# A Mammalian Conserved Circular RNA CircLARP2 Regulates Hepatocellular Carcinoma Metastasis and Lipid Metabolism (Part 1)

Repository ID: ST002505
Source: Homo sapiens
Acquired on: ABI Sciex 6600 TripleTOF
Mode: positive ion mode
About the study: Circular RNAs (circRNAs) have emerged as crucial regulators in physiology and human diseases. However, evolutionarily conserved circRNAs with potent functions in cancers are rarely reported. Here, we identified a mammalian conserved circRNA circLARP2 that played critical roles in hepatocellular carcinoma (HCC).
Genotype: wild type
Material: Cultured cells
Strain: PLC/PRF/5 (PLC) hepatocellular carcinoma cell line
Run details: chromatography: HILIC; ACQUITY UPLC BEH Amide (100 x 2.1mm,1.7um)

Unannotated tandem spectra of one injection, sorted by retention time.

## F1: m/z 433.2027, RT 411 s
433.2074:67 415.1833:33 391.1715:67 389.1758:33 273.1139:33 259.1180:33 221.0927:67 175.1164:100 158.0940:33 115.0823:33

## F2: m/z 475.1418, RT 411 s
475.1403:100 445.1901:16 445.1664:16 259.0660:16 160.0417:16

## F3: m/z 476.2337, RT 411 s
235.0917:100 217.0785:100 215.1161:100 197.1206:100 143.0842:100 120.0661:100 72.0759:100

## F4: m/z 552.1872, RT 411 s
552.1873:100 535.2280:8 534.2499:8 508.1730:8 508.1476:15 432.1639:8 406.1478:15 406.1195:8 70.0668:8

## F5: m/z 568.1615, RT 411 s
524.1320:33 404.1029:33 391.0659:33 391.0436:100 200.0335:33

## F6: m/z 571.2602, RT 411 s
180.0921:100

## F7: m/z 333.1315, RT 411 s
178.0763:13 178.0576:100 147.1042:13 136.0640:38 136.0542:38 133.0388:13 129.0990:26 123.0532:13 117.0671:13 108.0493:13 108.0405:26 98.9842:13 84.0765:13 80.0466:13

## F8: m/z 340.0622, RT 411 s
281.1258:50 154.0041:100 144.0119:50 73.0275:50

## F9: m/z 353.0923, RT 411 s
353.0870:100 248.0687:25 192.0206:25 146.0155:25 104.0081:25 83.0629:25

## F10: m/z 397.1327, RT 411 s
380.1090:100 380.0953:50 308.1409:25 308.1064:25 283.1155:25 283.0800:75 269.1066:25 265.0899:25 265.0693:25 237.0782:25 214.0047:50 100.0749:50

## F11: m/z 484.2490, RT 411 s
413.1646:100 355.0675:100 253.1160:100 249.0324:100 200.0356:100

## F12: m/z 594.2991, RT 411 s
592.4483:100 577.2783:50 577.2580:100 549.2197:50 250.0913:50

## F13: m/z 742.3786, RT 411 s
742.3819:100 710.1116:12 710.0854:25

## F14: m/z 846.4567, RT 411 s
846.4564:100 245.1294:11

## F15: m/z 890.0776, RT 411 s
890.4985:20 890.3727:80 890.2847:40 890.1757:20 890.0834:100 890.0206:40 889.9451:60 889.8948:40 889.8151:20 889.7606:40 889.7020:40

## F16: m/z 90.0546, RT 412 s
73.0827:100 72.8679:100 44.0475:100

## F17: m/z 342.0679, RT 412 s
70.0656:100

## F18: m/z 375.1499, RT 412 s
227.0731:33 227.0583:67 214.0047:67 201.1242:100 201.1122:33 155.0802:33 147.1127:67 133.0647:67 130.0812:33 129.1022:100 102.0555:100 86.0542:33 84.0842:67 84.0417:33

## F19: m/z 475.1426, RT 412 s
457.1742:100

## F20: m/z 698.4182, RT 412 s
698.4133:100 627.2792:7 552.3197:7 504.2907:7 443.2800:14 443.2652:20 424.2548:7 348.0774:7 297.1818:7 275.1568:7 70.0668:7

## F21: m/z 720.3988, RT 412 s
720.4090:100 698.4542:7 698.4171:7 524.2834:7

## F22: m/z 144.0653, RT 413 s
55.0203:100

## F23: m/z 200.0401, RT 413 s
129.1068:100 117.9871:33 98.9729:33 85.0714:33 72.0830:100 70.0656:67

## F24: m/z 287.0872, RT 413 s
161.1386:100 122.0683:100 88.0350:100

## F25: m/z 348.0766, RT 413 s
258.0625:25 233.0577:75 233.0363:25 228.1243:25 136.0589:100

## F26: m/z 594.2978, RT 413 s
594.3029:100 577.3012:7 577.2843:15 577.2404:7 549.2751:7 391.1712:7 285.1261:7

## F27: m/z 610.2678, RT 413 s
610.2697:100 594.3029:8 566.6478:8 534.3080:8 426.9881:8 421.0332:8 355.0989:8 355.0697:16 355.0459:8 281.0477:8 229.0974:8 200.0393:8 120.0798:8

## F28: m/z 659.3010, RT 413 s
527.2794:25 527.2278:50 524.0319:75 523.9740:25 456.2307:100 456.2067:100 456.1797:50 385.1773:75 343.1578:25 272.1346:25 256.1316:75 256.1113:50 201.0961:50 185.0838:25

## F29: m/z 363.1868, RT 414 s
363.1891:22 285.1617:15 268.1229:22 234.1488:37 234.1359:30 216.1332:15 199.1083:15 153.0984:15 147.1075:69 130.0891:44 129.1020:91 101.1050:15 84.0789:100 60.0457:22

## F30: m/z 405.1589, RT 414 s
255.1071:100 251.9813:100 251.9545:100 249.9710:50 244.1028:50 241.1217:50 227.0622:50 203.9518:50 200.0532:50 200.0354:50 168.9769:50 97.0268:50 84.0364:50 70.0609:50
